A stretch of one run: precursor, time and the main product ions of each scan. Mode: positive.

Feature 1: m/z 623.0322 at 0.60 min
strong (>30%): 623.0320 540.0063
medium (5-30%): 477.9892 558.0174 475.9952 393.9707 541.0068 415.9722 455.9875 457.9807 413.9801 269.9431 331.9532 204.9784 351.9618 289.9430 333.9503
weak (<5%): 559.0097 477.0036 416.9620 310.0347 353.9551

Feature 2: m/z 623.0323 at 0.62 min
strong (>30%): 623.0317 540.0071 558.0176 477.9916
medium (5-30%): 475.9922 393.9722 455.9912 125.9911 331.9518 541.0095 415.9720 416.9558 413.9805 478.9876 373.9638 274.9344 289.9428 494.0014 353.9567 542.0112 351.9612 292.9268

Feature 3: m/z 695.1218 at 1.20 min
strong (>30%): 622.0289
medium (5-30%): 623.0203 504.0283 502.9266 328.8496 627.5101 494.9344 539.9978 543.9592 518.7635 530.8445 570.0417 477.9853 549.1221 626.4698 569.9373 624.0246 640.0911 468.8206 512.7818 310.0814 393.0486

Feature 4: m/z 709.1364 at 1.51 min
strong (>30%): 622.0289
medium (5-30%): 623.0378 509.8155 606.6924 409.0753 477.9986 471.0228 623.0812 644.0001 540.0007 413.9869 531.8804 621.9507 290.9417 406.9832 516.8865 516.8278 611.1856 622.0995 577.9191 532.8941 345.1421

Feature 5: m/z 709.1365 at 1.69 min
strong (>30%): 622.0296
medium (5-30%): 623.0308 137.0741 88.1131 535.8262 300.9510 622.1006 616.9099 414.2623 523.8338 467.9780 613.9659 623.3600 644.0410 645.0251 407.8944 541.0338 537.9496 284.6863 529.8977 546.8893 370.9488

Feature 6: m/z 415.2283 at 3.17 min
strong (>30%): 216.1223
medium (5-30%): 138.0697 236.0674 223.1407 255.1449 140.0669 129.1014 175.0737 205.0219 115.0742 210.1254 326.1772 359.2430 136.0705 291.1522 86.0947 173.0909 187.1287 259.0238 321.0172 343.1031 169.1411

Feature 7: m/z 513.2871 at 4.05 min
strong (>30%): 245.1125 428.2748
medium (5-30%): 472.2845 455.2690 171.1487 84.0485 245.1516 292.1566 199.1455 284.1360 217.1362 410.1088 197.1238 200.1472 193.0867 225.1343 169.1330 221.1464 272.1522 454.2795 101.0684 414.7270

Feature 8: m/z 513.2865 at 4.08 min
strong (>30%): 245.1137
medium (5-30%): 171.1478 199.1393 458.2679 246.1167 120.0787 342.1772 185.1079 398.9620 401.9255 148.0611 427.2696 335.1042 150.1266 242.1435 182.0966 456.2727 228.2648 151.1245 195.1144 200.1553 347.7759

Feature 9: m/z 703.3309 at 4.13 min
strong (>30%): 644.0120 645.0137
medium (5-30%): 700.3560 245.0914 413.2632 428.0458 136.0822 474.2510 546.2335 518.0350 182.0829 237.1159 312.1432 472.2488 242.1470 644.2321 140.0880 399.2287 502.2628 376.9991 415.1803 593.9078

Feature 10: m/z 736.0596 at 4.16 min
strong (>30%): 644.0097
medium (5-30%): 645.0103 115.0349 143.0539 732.3997 215.1427 625.2767 207.1134 618.9898 86.0984 402.2610 377.0107 213.1265 253.1103 228.1390 510.7451 716.7301 120.0822 371.0404 518.7774 574.2596 577.2885

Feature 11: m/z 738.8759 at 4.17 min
strong (>30%): 644.0104 645.0149
medium (5-30%): 633.0753 312.1996 470.2899 488.0118 214.1264 355.1928 390.7548 578.9902 115.0356 366.7987 378.8194 463.2638 515.8524 283.1287 609.0108 535.0303 330.1923 330.9332 640.2980 608.3634

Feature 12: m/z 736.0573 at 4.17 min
strong (>30%): 644.0099
medium (5-30%): 645.0062 213.1231 348.1215 235.1092 558.1075 120.0784 596.7066 336.9560 432.9541 403.2386 278.9167 232.0620 643.0272 279.3219 515.0310 602.2928 228.1241 699.2761 548.7129 632.7652 672.0236

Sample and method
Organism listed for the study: Homo sapiens
Acquired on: maXis
Preparation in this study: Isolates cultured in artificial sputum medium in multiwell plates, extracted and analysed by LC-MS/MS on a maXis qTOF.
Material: culture
Medium: artificial sputum medium
Project: CF Strains ASM Media
Keywords: Cystic Fibrosis, isolates, pathogen
